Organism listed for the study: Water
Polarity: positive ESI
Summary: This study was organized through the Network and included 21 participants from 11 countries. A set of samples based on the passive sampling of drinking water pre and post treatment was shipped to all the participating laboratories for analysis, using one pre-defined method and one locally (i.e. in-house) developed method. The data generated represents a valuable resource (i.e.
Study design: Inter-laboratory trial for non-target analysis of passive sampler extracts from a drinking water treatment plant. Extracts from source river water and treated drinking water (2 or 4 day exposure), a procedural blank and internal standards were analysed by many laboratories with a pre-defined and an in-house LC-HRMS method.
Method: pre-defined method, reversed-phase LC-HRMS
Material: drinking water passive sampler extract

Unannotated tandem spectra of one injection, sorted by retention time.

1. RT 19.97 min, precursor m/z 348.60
57.068 (I=21)
88.074 (I=20)
91.053 (I=18)
98.984 (I=31)
164.917 (I=35)
187.106 (I=43)
192.103 (I=29)
203.049 (I=24)
210.109 (I=100)
211.115 (I=23)
213.125 (I=22)
215.019 (I=17)
324.329 (I=28)
326.959 (I=15)
327.078 (I=100)
328.077 (I=27)
335.130 (I=18)
340.356 (I=28)
341.264 (I=51)
342.268 (I=19)
342.369 (I=32)
342.382 (I=28)

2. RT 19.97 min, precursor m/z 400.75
89.057 (I=6)
89.060 (I=8)
133.082 (I=5)
164.917 (I=19)
164.930 (I=7)
180.891 (I=7)
180.895 (I=7)
184.884 (I=5)
184.887 (I=7)
186.916 (I=7)
283.257 (I=16)
283.264 (I=21)
283.271 (I=12)
311.292 (I=63)
311.309 (I=9)
312.291 (I=6)
312.296 (I=10)
312.300 (I=9)
312.308 (I=8)
327.078 (I=9)
377.220 (I=7)
377.228 (I=7)
379.232 (I=6)
385.292 (I=100)
385.309 (I=17)
386.285 (I=11)
386.296 (I=24)
393.194 (I=9)
393.199 (I=12)
393.208 (I=14)
399.165 (I=6)
399.179 (I=8)

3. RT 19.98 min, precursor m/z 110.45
50.013 (I=4)
51.022 (I=15)
53.038 (I=9)
55.015 (I=5)
55.019 (I=5)
55.054 (I=46)
56.048 (I=4)
57.032 (I=5)
57.068 (I=7)
58.064 (I=100)
59.071 (I=30)
62.928 (I=41)
62.933 (I=6)
62.961 (I=7)
64.927 (I=12)
65.037 (I=27)
66.032 (I=8)
67.053 (I=36)
69.043 (I=8)
69.067 (I=6)
70.064 (I=4)
77.036 (I=33)
79.051 (I=24)
79.054 (I=24)
80.047 (I=6)
80.972 (I=19)
81.068 (I=10)
83.084 (I=4)
86.095 (I=4)
91.053 (I=31)
93.043 (I=20)
93.047 (I=11)

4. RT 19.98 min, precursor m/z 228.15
55.050 (I=54)
55.054 (I=100)
57.068 (I=86)
67.051 (I=32)
67.053 (I=42)
69.067 (I=40)
69.070 (I=41)
77.035 (I=64)
77.037 (I=73)
77.041 (I=36)
79.052 (I=51)
81.068 (I=57)
81.071 (I=44)
88.073 (I=54)
89.057 (I=94)
89.060 (I=98)
91.053 (I=50)
93.065 (I=68)
93.069 (I=84)
95.083 (I=40)
105.067 (I=43)
107.048 (I=42)
107.083 (I=32)
107.086 (I=33)
109.098 (I=31)
111.041 (I=37)
119.044 (I=36)
119.085 (I=32)
120.054 (I=32)
121.062 (I=35)
121.099 (I=56)
133.084 (I=36)
155.067 (I=39)
165.053 (I=35)
207.032 (I=34)
215.126 (I=52)

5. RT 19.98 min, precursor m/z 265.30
57.070 (I=46)
60.044 (I=5)
71.084 (I=9)
102.090 (I=18)
158.152 (I=100)
159.157 (I=6)

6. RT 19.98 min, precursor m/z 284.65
55.050 (I=36)
55.053 (I=37)
55.055 (I=44)
57.066 (I=45)
57.071 (I=95)
60.080 (I=33)
67.052 (I=47)
69.068 (I=50)
71.049 (I=31)
81.066 (I=29)
81.070 (I=61)
89.055 (I=51)
89.059 (I=69)
95.086 (I=85)
107.084 (I=45)
109.098 (I=59)
119.087 (I=30)
133.087 (I=33)
133.097 (I=39)
135.114 (I=38)
149.018 (I=32)
149.023 (I=57)
164.912 (I=35)
164.918 (I=73)
164.923 (I=52)
201.036 (I=41)
201.040 (I=80)
201.046 (I=100)
201.054 (I=43)
250.968 (I=29)
266.997 (I=41)
267.004 (I=39)
279.088 (I=65)
279.093 (I=64)
279.098 (I=53)
282.219 (I=32)

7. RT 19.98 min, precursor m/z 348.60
89.055 (I=18)
98.982 (I=42)
123.114 (I=18)
164.918 (I=34)
164.921 (I=28)
164.925 (I=22)
187.105 (I=32)
187.111 (I=29)
187.114 (I=30)
192.094 (I=25)
192.098 (I=35)
192.101 (I=23)
203.048 (I=22)
210.111 (I=92)
211.108 (I=17)
324.325 (I=27)
324.333 (I=20)
326.962 (I=22)
326.970 (I=16)
327.061 (I=19)
327.069 (I=49)
327.076 (I=77)
327.084 (I=96)
327.092 (I=29)
328.077 (I=24)
328.088 (I=25)
329.246 (I=17)
329.251 (I=20)
335.120 (I=21)
335.125 (I=21)
341.259 (I=55)
341.264 (I=100)
341.272 (I=49)
341.277 (I=25)
342.271 (I=19)
342.378 (I=29)

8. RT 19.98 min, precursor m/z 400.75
164.916 (I=17)
164.921 (I=23)
164.925 (I=15)
180.893 (I=9)
184.888 (I=6)
186.909 (I=6)
186.915 (I=6)
283.257 (I=15)
283.262 (I=23)
283.271 (I=14)
311.277 (I=10)
311.295 (I=73)
312.286 (I=6)
312.296 (I=23)
312.308 (I=17)
327.079 (I=9)
327.092 (I=6)
372.353 (I=6)
377.221 (I=7)
377.232 (I=10)
377.245 (I=6)
385.287 (I=72)
385.293 (I=100)
386.291 (I=16)
386.297 (I=19)
387.299 (I=6)
393.189 (I=7)
393.203 (I=8)
399.177 (I=6)
399.219 (I=6)

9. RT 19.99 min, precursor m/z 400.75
164.918 (I=12)
180.893 (I=5)
186.911 (I=4)
283.262 (I=12)
311.297 (I=100)
312.301 (I=17)
377.223 (I=5)
383.312 (I=4)
385.296 (I=41)
386.288 (I=10)
387.302 (I=4)
399.182 (I=6)

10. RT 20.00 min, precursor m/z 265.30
57.069 (I=46)
60.043 (I=9)
71.084 (I=10)
102.090 (I=17)
158.152 (I=100)
159.156 (I=6)

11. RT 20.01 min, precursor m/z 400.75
89.056 (I=4)
89.058 (I=4)
164.917 (I=6)
164.923 (I=5)
283.257 (I=8)
283.264 (I=8)
311.292 (I=100)
311.314 (I=5)
312.296 (I=19)
312.301 (I=16)
385.273 (I=4)
385.279 (I=10)
385.287 (I=27)
385.292 (I=27)
385.298 (I=30)
385.312 (I=5)
386.291 (I=5)
386.299 (I=7)

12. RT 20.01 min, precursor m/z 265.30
57.069 (I=51)
60.043 (I=8)
71.084 (I=11)
102.090 (I=17)
158.152 (I=100)
159.155 (I=8)
256.259 (I=4)
256.266 (I=5)

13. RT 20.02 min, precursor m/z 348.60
88.072 (I=21)
98.981 (I=19)
98.984 (I=21)
164.919 (I=42)
164.925 (I=21)
184.889 (I=20)
187.106 (I=33)
187.110 (I=25)
192.097 (I=21)
192.101 (I=26)
203.052 (I=21)
210.109 (I=100)
324.322 (I=33)
324.327 (I=21)
326.954 (I=28)
326.964 (I=31)
327.063 (I=19)
327.073 (I=95)
327.078 (I=96)
327.084 (I=61)
327.089 (I=78)
328.077 (I=31)
328.090 (I=21)
329.250 (I=19)
335.127 (I=27)
340.349 (I=20)
340.359 (I=20)
341.259 (I=44)
341.264 (I=83)
341.271 (I=63)
341.277 (I=21)
341.284 (I=20)
342.268 (I=30)
342.273 (I=26)
342.364 (I=19)
342.372 (I=24)

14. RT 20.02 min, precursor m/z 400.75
164.919 (I=7)
283.262 (I=14)
283.269 (I=6)
311.292 (I=97)
311.297 (I=100)
312.296 (I=19)
385.273 (I=5)
385.292 (I=29)
385.301 (I=15)
386.288 (I=4)
386.293 (I=6)

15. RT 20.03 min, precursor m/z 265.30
57.070 (I=50)
60.044 (I=7)
71.085 (I=13)
88.076 (I=5)
102.089 (I=22)
158.152 (I=100)
159.157 (I=8)
256.264 (I=9)

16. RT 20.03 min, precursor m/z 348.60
73.049 (I=20)
88.073 (I=21)
98.984 (I=25)
98.986 (I=21)
121.101 (I=25)
153.067 (I=23)
164.918 (I=39)
164.928 (I=18)
180.893 (I=21)
187.111 (I=25)
192.094 (I=18)
192.098 (I=35)
192.103 (I=21)
203.048 (I=20)
203.052 (I=19)
210.105 (I=82)
210.111 (I=100)
324.323 (I=31)
324.335 (I=22)
326.957 (I=21)
326.965 (I=26)
326.972 (I=19)
327.069 (I=45)
327.076 (I=98)
327.089 (I=34)
328.080 (I=29)
328.085 (I=21)
334.244 (I=20)
340.354 (I=20)
340.360 (I=23)
340.365 (I=19)
341.262 (I=50)
341.267 (I=56)
341.358 (I=22)
342.266 (I=29)
342.365 (I=27)

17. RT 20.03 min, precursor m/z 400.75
164.918 (I=5)
164.921 (I=5)
283.260 (I=6)
283.267 (I=5)
311.292 (I=87)
311.297 (I=100)
312.291 (I=12)
312.299 (I=20)
312.309 (I=7)
385.279 (I=6)
385.293 (I=16)
385.307 (I=6)

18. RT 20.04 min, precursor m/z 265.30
57.068 (I=50)
60.044 (I=8)
71.084 (I=11)
83.085 (I=5)
88.074 (I=5)
102.089 (I=16)
158.154 (I=100)
159.157 (I=7)
256.264 (I=10)
256.268 (I=7)
256.273 (I=6)

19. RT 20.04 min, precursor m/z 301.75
55.054 (I=37)
57.070 (I=70)
57.072 (I=50)
71.083 (I=42)
71.085 (I=36)
79.052 (I=29)
81.067 (I=29)
81.070 (I=38)
83.083 (I=29)
83.085 (I=29)
85.100 (I=37)
91.050 (I=36)
91.053 (I=40)
91.057 (I=29)
95.083 (I=55)
105.070 (I=42)
109.098 (I=50)
135.036 (I=43)
135.041 (I=93)
135.046 (I=65)
135.114 (I=37)
154.118 (I=37)
161.089 (I=92)
161.093 (I=100)
161.100 (I=44)
164.918 (I=97)
164.927 (I=70)
164.930 (I=46)
180.890 (I=42)
180.893 (I=40)
180.897 (I=36)
184.888 (I=29)
186.913 (I=41)
212.237 (I=39)
298.342 (I=36)
298.350 (I=36)

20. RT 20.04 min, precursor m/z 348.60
57.067 (I=22)
73.046 (I=27)
88.072 (I=21)
98.984 (I=34)
153.065 (I=17)
153.071 (I=16)
164.914 (I=19)
164.919 (I=37)
186.911 (I=18)
192.096 (I=32)
192.101 (I=21)
203.052 (I=16)
203.056 (I=21)
210.099 (I=26)
210.107 (I=100)
210.122 (I=19)
215.026 (I=21)
251.046 (I=18)
324.325 (I=34)
326.962 (I=16)
326.970 (I=17)
327.074 (I=78)
327.079 (I=90)
327.084 (I=69)
328.075 (I=22)
328.080 (I=18)
328.085 (I=21)
340.352 (I=20)
340.357 (I=17)
340.362 (I=21)
340.388 (I=21)
341.262 (I=60)
341.269 (I=65)
342.261 (I=19)
342.271 (I=17)
342.370 (I=20)

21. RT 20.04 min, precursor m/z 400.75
283.260 (I=4)
311.295 (I=100)
312.294 (I=15)
385.287 (I=12)
385.296 (I=9)
385.304 (I=5)

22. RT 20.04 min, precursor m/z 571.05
89.059 (I=39)
133.084 (I=100)
164.918 (I=39)
177.116 (I=38)
180.892 (I=23)
221.135 (I=17)
306.843 (I=14)
327.201 (I=40)
371.227 (I=32)
415.258 (I=25)
515.274 (I=17)
517.366 (I=18)
531.230 (I=25)
531.265 (I=23)
532.236 (I=16)
533.351 (I=14)
535.230 (I=16)
539.411 (I=22)
547.229 (I=18)
556.436 (I=36)
556.455 (I=31)
557.439 (I=19)
561.397 (I=31)
562.409 (I=14)
568.344 (I=20)

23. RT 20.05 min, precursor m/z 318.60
55.054 (I=7)
57.067 (I=22)
69.067 (I=7)
71.081 (I=10)
77.035 (I=7)
81.068 (I=9)
89.057 (I=7)
98.982 (I=8)
109.100 (I=9)
135.044 (I=13)
152.060 (I=7)
153.067 (I=7)
161.095 (I=32)
164.923 (I=8)
186.909 (I=8)
215.019 (I=10)
311.257 (I=11)
311.290 (I=100)
312.296 (I=21)
312.328 (I=33)
312.356 (I=33)
313.297 (I=9)
313.329 (I=9)
313.339 (I=8)
314.296 (I=7)

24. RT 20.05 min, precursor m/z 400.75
283.262 (I=5)
311.297 (I=100)
312.296 (I=18)
385.296 (I=11)

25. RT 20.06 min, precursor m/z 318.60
57.071 (I=23)
67.053 (I=11)
69.070 (I=8)
71.085 (I=11)
81.071 (I=10)
85.103 (I=8)
89.059 (I=8)
98.979 (I=8)
98.984 (I=11)
109.097 (I=8)
135.039 (I=9)
135.044 (I=9)
152.061 (I=8)
153.069 (I=9)
161.093 (I=18)
161.096 (I=18)
164.916 (I=10)
186.911 (I=7)
215.023 (I=8)
311.295 (I=100)
312.291 (I=13)
312.296 (I=18)
312.303 (I=9)
312.308 (I=17)
312.316 (I=21)
312.323 (I=23)
312.333 (I=30)
312.341 (I=8)
312.348 (I=11)
312.353 (I=11)
312.361 (I=15)
312.366 (I=16)
312.370 (I=8)
313.326 (I=13)
313.331 (I=7)
313.359 (I=8)

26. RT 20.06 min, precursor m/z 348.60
88.074 (I=27)
89.057 (I=22)
91.054 (I=20)
98.984 (I=30)
153.067 (I=19)
164.919 (I=54)
185.039 (I=19)
186.909 (I=19)
192.098 (I=35)
203.052 (I=30)
210.107 (I=97)
211.114 (I=18)
215.028 (I=22)
324.325 (I=29)
326.967 (I=24)
327.079 (I=100)
328.072 (I=23)
328.088 (I=24)
329.248 (I=23)
331.207 (I=19)
334.242 (I=17)
335.120 (I=26)
340.360 (I=28)
341.262 (I=67)
342.372 (I=20)

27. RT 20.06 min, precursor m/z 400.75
89.057 (I=5)
283.264 (I=5)
311.295 (I=100)
312.296 (I=14)
312.301 (I=16)
385.290 (I=8)
385.296 (I=8)

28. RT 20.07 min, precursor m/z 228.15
55.051 (I=61)
55.054 (I=74)
57.068 (I=100)
58.063 (I=28)
67.051 (I=43)
69.070 (I=31)
71.085 (I=34)
77.035 (I=48)
77.038 (I=56)
79.052 (I=44)
79.055 (I=40)
81.067 (I=43)
88.073 (I=33)
91.051 (I=66)
91.054 (I=53)
91.057 (I=35)
93.069 (I=71)
93.072 (I=32)
95.084 (I=34)
102.090 (I=41)
105.066 (I=47)
105.069 (I=40)
107.045 (I=35)
107.048 (I=33)
109.100 (I=29)
111.041 (I=40)
119.081 (I=37)
120.054 (I=36)
120.057 (I=29)
121.064 (I=35)
155.066 (I=34)
155.069 (I=31)
165.055 (I=33)
207.030 (I=36)
215.122 (I=33)
215.128 (I=38)

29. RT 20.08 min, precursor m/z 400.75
164.921 (I=6)
283.259 (I=6)
311.294 (I=100)
312.296 (I=22)
385.296 (I=13)

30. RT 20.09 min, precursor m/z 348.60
57.068 (I=15)
73.046 (I=16)
88.074 (I=16)
98.984 (I=24)
146.070 (I=17)
146.073 (I=23)
153.064 (I=15)
164.919 (I=37)
164.925 (I=21)
164.930 (I=14)
180.890 (I=19)
184.891 (I=15)
186.911 (I=14)
187.107 (I=14)
192.094 (I=22)
192.097 (I=31)
210.109 (I=100)
233.037 (I=14)
324.325 (I=22)
324.330 (I=23)
324.335 (I=15)
326.964 (I=21)
326.970 (I=19)
327.074 (I=70)
327.079 (I=61)
328.075 (I=17)
328.080 (I=29)
328.085 (I=25)
328.090 (I=16)
340.352 (I=15)
340.359 (I=14)
341.251 (I=20)
341.256 (I=19)
341.264 (I=42)
341.269 (I=34)
341.277 (I=17)

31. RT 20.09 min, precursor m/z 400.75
164.921 (I=5)
283.266 (I=6)
311.294 (I=100)
312.298 (I=20)
385.293 (I=11)
385.298 (I=6)
385.304 (I=6)

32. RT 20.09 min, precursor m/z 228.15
55.054 (I=100)
57.068 (I=89)
57.071 (I=74)
67.052 (I=62)
67.054 (I=38)
69.069 (I=62)
77.036 (I=50)
77.038 (I=82)
79.052 (I=69)
79.056 (I=46)
81.068 (I=52)
83.048 (I=43)
83.084 (I=47)
89.059 (I=52)
91.050 (I=57)
91.054 (I=41)
93.065 (I=50)
93.068 (I=68)
95.084 (I=38)
105.066 (I=39)
105.069 (I=43)
107.047 (I=67)
107.049 (I=40)
109.097 (I=38)
109.100 (I=40)
111.041 (I=57)
119.085 (I=45)
120.056 (I=46)
121.060 (I=37)
131.083 (I=37)
155.066 (I=38)
155.067 (I=38)
155.071 (I=54)
215.120 (I=39)
215.124 (I=42)
215.128 (I=65)

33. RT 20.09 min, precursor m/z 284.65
55.051 (I=34)
55.054 (I=48)
55.056 (I=38)
57.068 (I=88)
57.072 (I=37)
60.077 (I=40)
69.068 (I=40)
69.071 (I=79)
71.084 (I=35)
81.066 (I=33)
81.070 (I=45)
83.082 (I=28)
88.072 (I=36)
89.057 (I=39)
89.060 (I=32)
89.062 (I=31)
93.068 (I=33)
95.084 (I=34)
95.090 (I=28)
107.084 (I=53)
109.097 (I=28)
109.098 (I=28)
111.079 (I=34)
133.100 (I=38)
149.021 (I=64)
164.916 (I=46)
164.919 (I=41)
201.036 (I=29)
201.048 (I=100)
250.968 (I=29)
258.274 (I=32)
258.279 (I=34)
258.283 (I=29)
266.994 (I=29)
279.088 (I=57)
279.100 (I=30)

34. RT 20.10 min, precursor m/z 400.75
164.917 (I=8)
164.921 (I=6)
283.257 (I=4)
283.262 (I=8)
283.266 (I=7)
283.271 (I=4)
311.292 (I=100)
312.291 (I=13)
312.301 (I=16)
385.284 (I=8)
385.293 (I=13)

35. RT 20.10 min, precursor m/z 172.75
53.037 (I=5)
55.017 (I=7)
55.054 (I=73)
57.031 (I=8)
57.068 (I=15)
59.046 (I=6)
62.926 (I=13)
62.930 (I=10)
64.927 (I=6)
65.037 (I=12)
67.053 (I=100)
69.067 (I=9)
69.072 (I=6)
70.064 (I=8)
77.037 (I=17)
79.052 (I=25)
81.068 (I=21)
83.084 (I=11)
88.074 (I=8)
91.051 (I=22)
93.068 (I=10)
93.073 (I=5)
95.081 (I=7)
95.084 (I=11)
95.088 (I=5)
97.100 (I=5)
102.093 (I=6)
105.069 (I=9)
107.045 (I=7)
107.048 (I=14)
107.084 (I=13)
109.098 (I=27)
115.054 (I=5)
119.084 (I=5)
135.042 (I=11)
135.080 (I=6)

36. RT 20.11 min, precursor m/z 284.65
55.053 (I=60)
55.056 (I=37)
57.069 (I=97)
57.072 (I=54)
62.998 (I=36)
67.052 (I=37)
69.068 (I=49)
71.085 (I=69)
81.070 (I=51)
83.084 (I=35)
83.088 (I=47)
89.056 (I=55)
89.060 (I=100)
93.068 (I=40)
93.069 (I=40)
95.083 (I=40)
95.088 (I=40)
105.066 (I=36)
109.098 (I=34)
109.101 (I=35)
121.098 (I=44)
121.102 (I=36)
133.097 (I=41)
135.119 (I=46)
149.021 (I=48)
149.025 (I=45)
164.916 (I=54)
164.921 (I=61)
201.046 (I=100)
250.968 (I=40)
250.972 (I=40)
258.274 (I=36)
258.281 (I=37)
266.994 (I=68)
279.086 (I=68)
279.093 (I=78)

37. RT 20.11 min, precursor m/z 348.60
57.069 (I=24)
73.045 (I=18)
88.073 (I=17)
88.077 (I=16)
91.051 (I=16)
98.982 (I=35)
146.070 (I=18)
146.073 (I=16)
153.069 (I=25)
164.912 (I=16)
164.916 (I=25)
164.923 (I=46)
184.886 (I=16)
192.094 (I=27)
192.097 (I=19)
203.048 (I=22)
203.056 (I=17)
210.101 (I=31)
210.107 (I=100)
211.109 (I=22)
324.320 (I=21)
324.327 (I=16)
326.972 (I=21)
327.076 (I=75)
327.081 (I=87)
327.089 (I=49)
327.968 (I=16)
328.077 (I=24)
328.087 (I=18)
332.327 (I=16)
332.337 (I=18)
335.125 (I=16)
340.359 (I=18)
341.264 (I=33)
341.272 (I=28)
341.282 (I=19)

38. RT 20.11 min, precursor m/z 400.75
164.919 (I=10)
283.259 (I=9)
283.266 (I=9)
311.297 (I=100)
312.286 (I=6)
312.298 (I=21)
385.282 (I=4)
385.287 (I=9)
385.293 (I=10)
385.301 (I=6)

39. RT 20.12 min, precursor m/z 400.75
57.068 (I=5)
164.919 (I=9)
180.893 (I=4)
283.266 (I=11)
311.292 (I=100)
312.298 (I=18)
385.295 (I=13)

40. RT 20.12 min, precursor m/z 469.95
164.919 (I=100)
180.895 (I=44)
184.888 (I=24)
196.868 (I=17)
306.857 (I=20)
441.294 (I=55)
442.300 (I=22)
443.209 (I=39)
443.292 (I=16)
443.342 (I=19)
444.206 (I=18)
445.293 (I=19)
448.263 (I=25)
455.304 (I=53)
456.311 (I=34)
457.329 (I=21)
459.180 (I=58)
460.176 (I=20)
